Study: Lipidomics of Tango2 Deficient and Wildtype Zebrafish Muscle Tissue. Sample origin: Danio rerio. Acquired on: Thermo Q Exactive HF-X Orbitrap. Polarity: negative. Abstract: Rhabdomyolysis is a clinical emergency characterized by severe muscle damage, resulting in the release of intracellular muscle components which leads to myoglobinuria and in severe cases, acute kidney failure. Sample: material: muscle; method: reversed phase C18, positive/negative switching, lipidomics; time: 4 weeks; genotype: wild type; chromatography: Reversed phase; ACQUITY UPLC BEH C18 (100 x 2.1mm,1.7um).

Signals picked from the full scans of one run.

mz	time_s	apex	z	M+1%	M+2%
301.689	1038	4.0e5	-	-	-
899.957	1038	3.0e5	1	74	-
204.940	1040	5.4e5	-	-	-
1454.009	1040	3.5e5	-	-	-
266.151	1040	3.4e5	-	-	-
719.589	1041	3.1e5	-	-	-
245.079	1041	2.5e5	-	-	-
218.887	1042	3.9e5	-	-	-
956.019	1044	6.1e5	1	61	-
332.997	1044	2.2e5	-	-	-
344.996	1044	2.2e5	-	-	-
906.190	1045	3.7e5	-	-	-
855.092	1045	2.2e5	-	-	-
324.990	1045	2.2e5	-	-	-
215.868	1046	2.6e5	-	-	-
862.626	1048	1.1e6	-	-	-
532.800	1048	3.3e5	-	-	-
612.039	1048	2.5e5	-	-	-
494.106	1049	5.1e5	-	-	-
305.002	1049	2.4e5	-	-	-
209.834	1049	2.2e5	-	-	-
435.007	1049	2.2e5	-	-	-
492.109	1051	5.2e5	-	-	-
864.518	1051	4.2e5	-	-	-
540.037	1052	2.7e5	-	-	-
203.941	1052	2.2e5	-	-	-
202.939	1053	4.2e5	-	-	-
789.549	1053	4.2e5	1	57	-
839.089	1053	3.0e5	-	-	-
235.926	1053	2.6e5	-	-	-
415.017	1053	2.4e5	-	-	-
381.015	1053	2.2e5	-	-	-
365.003	1055	3.7e5	-	-	-
823.075	1055	3.5e5	-	-	-
861.624	1056	2.9e5	-	-	-
206.942	1058	3.3e5	-	-	-
201.941	1058	3.1e5	-	-	-
747.497	1058	2.7e5	-	-	-
837.550	1059	4.6e5	-	-	-
793.067	1059	3.4e5	-	-	-
1007.261	1059	2.8e5	-	-	-
864.544	1061	3.9e5	-	-	-
862.544	1061	3.2e5	-	-	-
539.031	1061	2.6e5	-	-	-
788.547	1062	8.4e5	-	-	-
412.852	1063	3.1e5	-	-	-
465.787	1063	2.6e5	-	-	-
232.932	1063	2.3e5	-	-	-
863.545	1065	1.1e6	-	-	-
810.531	1065	2.7e5	-	-	-
218.893	1066	1.1e6	-	-	-
878.499	1066	3.0e5	-	-	-
460.155	1066	2.7e5	-	-	-
834.531	1068	1.5e6	-	-	-
862.590	1069	1.2e6	1	41	-
299.919	1071	4.2e5	-	-	-
701.514	1071	3.8e5	-	-	-
227.795	1071	3.5e5	-	-	-
301.863	1071	2.3e5	-	-	-
218.901	1072	4.9e5	-	-	-
434.026	1072	3.0e5	-	-	-
367.034	1072	2.8e5	-	-	-
217.865	1074	2.9e5	-	-	-
861.600	1077	3.0e5	-	-	-
1466.976	1077	2.3e5	-	-	-
263.772	1078	2.5e5	-	-	-
612.039	1087	2.4e5	-	-	-
491.048	1089	2.7e5	-	-	-
802.563	1091	7.4e5	1	33	-
832.610	1091	2.9e5	-	-	-
778.562	1093	4.5e5	-	-	-
828.578	1093	3.5e5	-	-	-
804.578	1094	1.3e6	1	58	-
744.557	1094	9.4e5	1	34	-
850.564	1094	8.8e5	1	59	-
826.561	1094	3.9e5	1	54	-
800.547	1094	3.7e5	-	-	-
766.542	1094	3.6e5	-	-	-
764.524	1094	3.0e5	-	-	-
824.546	1094	3.0e5	-	-	-
768.556	1094	2.5e5	-	-	-
1666.966	1094	2.3e5	-	-	-
790.542	1097	8.7e5	-	-	-
830.593	1097	3.3e5	-	-	-
851.106	1097	3.2e5	-	-	-
405.015	1099	2.6e5	-	-	-
906.190	1099	2.5e5	-	-	-
862.525	1101	3.5e5	-	-	-
395.010	1101	2.2e5	-	-	-
301.688	1104	3.5e5	-	-	-
862.636	1106	6.3e5	-	-	-
432.123	1106	2.4e5	-	-	-
365.002	1106	2.3e5	-	-	-
420.990	1106	2.2e5	-	-	-
415.017	1106	2.1e5	-	-	-
471.024	1107	2.6e5	-	-	-
218.887	1109	5.2e5	-	-	-
863.505	1110	9.3e5	-	-	-
1365.979	1110	4.6e5	-	-	-
813.072	1110	3.7e5	-	-	-
612.040	1114	2.3e5	-	-	-
301.673	1117	3.1e5	-	-	-
861.054	1119	2.9e5	-	-	-
440.996	1120	2.3e5	-	-	-
805.582	1122	2.5e5	-	-	-
864.515	1123	3.8e5	-	-	-
861.604	1125	3.0e5	-	-	-
201.834	1125	2.7e5	-	-	-
341.003	1125	2.3e5	-	-	-
862.608	1126	1.3e6	-	-	-
680.028	1126	3.9e5	-	-	-
919.167	1128	3.3e5	-	-	-
460.155	1134	2.5e5	-	-	-
539.030	1134	2.2e5	-	-	-
862.614	1137	1.3e6	-	-	-
861.618	1137	3.0e5	-	-	-
862.524	1138	3.5e5	-	-	-
341.003	1138	2.7e5	-	-	-
405.015	1138	2.5e5	-	-	-
878.080	1138	2.3e5	-	-	-
1566.966	1140	2.6e5	-	-	-
1007.262	1141	2.4e5	-	-	-
218.894	1143	1.1e6	-	-	-
864.527	1143	4.4e5	-	-	-
921.171	1143	3.8e5	-	-	-
332.113	1147	2.7e5	-	-	-
669.051	1149	3.6e5	-	-	-
491.048	1153	2.4e5	-	-	-
863.551	1156	9.7e5	-	-	-
209.834	1157	2.2e5	-	-	-
321.814	1162	2.1e5	-	-	-
862.589	1165	9.2e5	-	-	-
266.151	1168	3.0e5	-	-	-
501.015	1168	2.4e5	-	-	-
863.543	1170	1.2e6	1	37	-
862.543	1170	3.6e5	-	-	-
863.517	1172	1.2e6	-	-	-
861.623	1175	3.1e5	-	-	-
862.623	1178	1.1e6	1	39	-
919.167	1178	2.4e5	-	-	-
344.996	1179	2.5e5	-	-	-
1566.971	1185	2.7e5	-	-	-
440.996	1185	2.5e5	-	-	-
863.506	1191	9.2e5	-	-	-
861.606	1192	3.0e5	-	-	-
